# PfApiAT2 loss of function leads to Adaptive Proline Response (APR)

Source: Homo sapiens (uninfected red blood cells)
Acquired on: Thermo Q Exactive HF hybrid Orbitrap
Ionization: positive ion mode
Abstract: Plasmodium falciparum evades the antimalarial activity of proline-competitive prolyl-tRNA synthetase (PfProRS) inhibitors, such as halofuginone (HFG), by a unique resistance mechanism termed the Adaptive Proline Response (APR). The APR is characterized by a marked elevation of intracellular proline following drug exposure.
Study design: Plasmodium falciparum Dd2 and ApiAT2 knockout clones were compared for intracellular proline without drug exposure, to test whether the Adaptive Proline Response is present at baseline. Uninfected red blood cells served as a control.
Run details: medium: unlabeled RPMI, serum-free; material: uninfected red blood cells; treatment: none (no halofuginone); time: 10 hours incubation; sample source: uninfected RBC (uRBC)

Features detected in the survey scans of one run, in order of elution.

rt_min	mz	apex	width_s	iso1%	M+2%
2.17	147.076	2.8e5	15	-	-
2.17	182.020	2.7e5	7	-	-
2.17	232.069	2.6e5	4	-	-
2.17	462.349	2.6e5	13	-	-
2.17	444.056	2.5e5	7	-	-
2.17	114.030	2.5e5	13	-	-
2.17	713.065	2.4e5	1	-	-
2.17	83.576	2.3e5	7	-	-
2.17	448.050	2.2e5	4	-	-
2.18	145.061	3.4e5	4	-	-
2.18	74.096	1.8e6	7	-	-
2.19	146.081	3.0e5	18	-	-
2.19	249.054	2.6e5	16	-	-
2.20	164.092	2.6e5	20	-	-
2.24	102.128	5.2e5	15	-	-
2.27	265.003	1.0e6	47	-	-
2.27	208.060	3.8e5	18	20	-
2.33	272.222	3.8e5	11	16	-
2.33	296.045	3.5e5	15	-	-
2.35	158.154	3.9e5	11	-	-
2.36	487.297	9.0e5	6	35	6
2.37	504.324	2.0e6	5	31	7
2.37	532.355	8.6e5	5	33	7
2.37	336.326	3.7e5	8	-	-
2.37	371.123	2.2e5	10	23	-
2.39	306.242	2.4e5	5	26	-
2.39	316.137	2.1e5	7	-	-
2.40	390.285	2.2e5	6	-	-
2.41	315.133	1.4e6	6	-	-
2.41	256.227	8.6e5	5	18	-
2.41	291.195	7.4e5	7	19	-
2.41	226.071	5.8e5	13	12	-
2.41	327.216	4.6e5	8	-	-
2.41	641.259	2.2e5	6	-	-
2.41	244.081	7.5e5	6	-	-
2.41	309.205	4.2e5	9	22	-
2.41	444.331	2.8e5	3	30	-
2.41	254.211	2.7e5	4	-	-
2.41	95.086	2.3e5	3	-	-
2.42	97.065	2.5e5	39	-	-
2.42	74.096	2.2e6	4	-	-
2.42	391.149	3.9e5	5	27	-
2.42	229.180	2.7e5	3	-	-
2.42	175.148	1.4e6	3	-	-
2.42	273.253	6.3e5	3	20	-
2.42	95.086	3.6e5	3	-	-
2.43	250.177	6.5e5	3	-	-
2.43	109.101	4.6e5	16	-	-
2.43	133.101	2.1e5	6	-	-
2.44	197.154	8.6e5	3	13	-
2.44	161.132	4.5e5	3	19	-
2.44	407.181	2.7e5	5	35	-
2.44	179.143	6.7e5	3	18	-
2.44	345.226	5.4e5	12	19	-
2.44	331.128	4.7e5	6	-	-
2.44	372.346	3.7e5	2	28	-
2.44	289.248	2.6e5	3	-	-
2.44	215.164	2.4e5	3	-	-
2.45	229.143	3.1e5	9	-	-
2.45	169.122	2.3e5	10	-	-
2.46	200.164	1.5e6	4	10	-
2.46	207.159	1.1e6	5	16	15
2.46	438.378	4.4e5	5	27	-
2.46	183.138	3.0e5	4	-	-
2.46	212.164	7.7e5	4	-	-
2.46	333.144	1.4e6	11	20	-
2.46	230.175	2.6e5	4	-	-
2.47	186.149	4.1e5	6	-	-
2.47	424.363	3.7e5	8	33	-
2.49	212.092	6.7e5	10	11	-
2.49	232.075	6.3e5	7	14	-
2.49	189.070	6.0e5	6	-	-
2.49	198.149	4.8e5	7	16	-
2.49	102.092	3.2e5	11	-	-
2.49	128.046	2.5e5	10	-	-
2.49	242.211	4.8e5	10	-	-
2.53	172.133	1.4e6	12	10	-
2.54	184.133	2.1e5	9	-	-
2.56	155.106	7.2e5	14	-	-
2.56	169.086	4.3e5	32	-	-
2.57	397.382	8.6e5	10	31	-
2.57	488.358	2.4e5	14	-	-
2.61	108.081	6.3e5	14	-	-
2.67	108.081	7.4e5	3	-	-
2.67	361.139	1.4e6	20	19	-
2.67	570.171	4.5e5	9	48	-
2.67	200.092	3.5e5	21	-	-
2.67	302.102	2.7e5	22	-	-
2.67	181.159	2.6e5	12	-	-
2.67	158.117	2.1e5	18	-	-
2.68	108.081	6.7e5	1	-	-
2.68	258.097	2.6e5	17	13	-
2.71	199.060	3.5e5	16	-	-
2.73	170.117	7.5e5	16	-	-
2.73	683.194	6.1e5	8	42	34
2.73	114.030	3.7e5	17	-	-
2.73	273.167	2.5e5	16	-	-
2.73	666.167	2.1e5	9	-	-
2.73	630.191	1.5e6	10	42	10
2.73	251.185	1.0e6	17	-	-
2.75	338.050	2.8e5	21	-	-
2.76	179.128	2.5e5	14	-	-
2.78	482.405	2.5e5	20	-	-
2.78	319.128	3.0e5	19	-	-
2.79	186.230	2.1e5	27	-	-
2.80	193.143	2.9e5	15	-	-
2.81	186.213	2.3e5	8	-	-
2.82	468.389	2.9e5	18	-	-
2.83	355.063	1.3e6	8	22	6
2.84	363.237	3.8e5	17	-	-
2.84	187.096	2.9e5	6	-	-
2.84	186.213	2.4e5	5	-	-
2.84	74.096	1.5e6	4	-	-
2.84	108.081	9.7e5	12	-	-
2.85	188.228	2.5e5	26	-	-
2.85	294.140	2.6e5	5	-	-
2.86	217.056	1.2e6	5	-	-
2.86	174.051	1.7e6	6	-	-
2.86	186.215	2.3e5	4	-	-
2.87	666.131	4.4e5	2	-	-
2.87	631.162	2.7e5	3	-	-
2.87	670.144	2.2e5	2	-	-
2.88	634.177	2.1e5	3	-	-
2.88	616.228	3.3e5	1	-	-
2.88	616.217	2.5e5	1	-	-
2.89	697.209	1.5e6	3	49	34
2.89	74.463	4.0e5	2	-	-
2.90	72.460	3.1e5	2	-	-
2.90	74.096	6.2e5	3	-	-
2.92	74.352	1.3e6	3	-	-
2.92	72.460	3.6e5	2	-	-
2.93	214.079	2.5e5	52	-	-
2.93	74.352	1.4e6	1	-	-
2.93	74.351	4.5e5	4	-	-
2.95	690.107	2.3e5	1	49	-
2.96	74.463	5.1e5	4	-	-
2.96	617.158	3.5e5	4	-	-
2.98	74.352	1.2e6	2	-	-
3.00	74.352	1.6e6	5	-	-
3.00	118.065	5.9e5	1	-	-
3.00	74.463	5.4e5	3	-	-
3.00	619.184	1.2e6	22	-	-
3.00	669.119	2.1e5	12	-	-
3.02	651.143	1.9e6	30	-	-
3.02	650.158	6.6e5	21	-	-
3.02	74.096	6.4e5	4	-	-
3.02	74.463	5.7e5	2	-	-
3.02	657.202	5.7e5	17	45	-
3.02	665.168	4.2e5	12	-	-
3.02	617.158	4.1e5	2	-	-
3.03	684.141	2.6e5	16	-	-
3.04	648.166	2.4e5	17	-	-
3.04	615.184	2.1e6	22	-	-
3.04	154.042	2.2e5	22	-	-
3.05	74.352	1.5e6	3	-	-
3.05	616.155	8.2e5	16	-	-
3.05	118.065	6.7e5	5	-	-
3.05	74.574	4.3e5	19	-	-
3.05	667.184	2.2e6	23	-	-
3.06	611.249	2.8e5	15	40	-
3.07	700.136	2.7e5	18	-	-
3.08	214.085	4.6e5	6	-	-
3.09	74.352	1.4e6	1	-	-
3.10	632.170	1.9e6	27	-	-
3.10	673.182	9.9e5	22	-	-
3.10	668.187	8.2e5	23	-	-
3.10	669.156	6.7e5	16	-	-
3.10	74.463	5.6e5	3	-	-
3.10	532.384	2.7e5	13	-	-
3.12	74.352	1.3e6	2	-	-
3.12	118.065	7.7e5	5	-	-
3.12	214.080	2.5e5	36	-	-
3.12	670.148	2.9e5	18	-	-
3.16	668.147	1.3e6	24	-	-
3.16	633.174	8.8e5	23	-	-
3.16	685.173	7.4e5	15	41	41
3.16	217.056	4.4e5	10	-	-
3.16	616.228	4.1e5	9	-	-
3.16	72.460	4.1e5	1	-	-
3.16	656.156	3.3e5	21	-	-
3.16	700.209	2.2e5	20	-	-
3.16	616.243	2.2e5	7	-	-
3.16	669.238	2.2e5	9	-	-
3.17	130.159	5.0e5	10	-	-
3.19	74.352	1.3e6	2	-	-
3.19	118.065	6.6e5	3	-	-
3.19	72.460	3.6e5	3	-	-
3.19	674.134	8.4e5	14	-	-
3.20	74.096	8.3e5	11	-	-
3.20	74.351	5.3e5	2	-	-
3.21	667.139	1.0e6	19	-	-
3.21	675.136	3.6e5	12	-	-
3.21	703.139	3.2e5	11	41	61
3.21	676.131	3.1e5	13	-	-
3.24	669.135	2.2e5	12	-	-
3.24	97.040	2.1e5	11	-	-
3.26	666.131	5.2e5	13	-	-
3.26	650.135	4.4e5	10	-	-
3.26	686.113	2.1e5	13	-	-
3.26	631.161	3.2e5	14	-	-
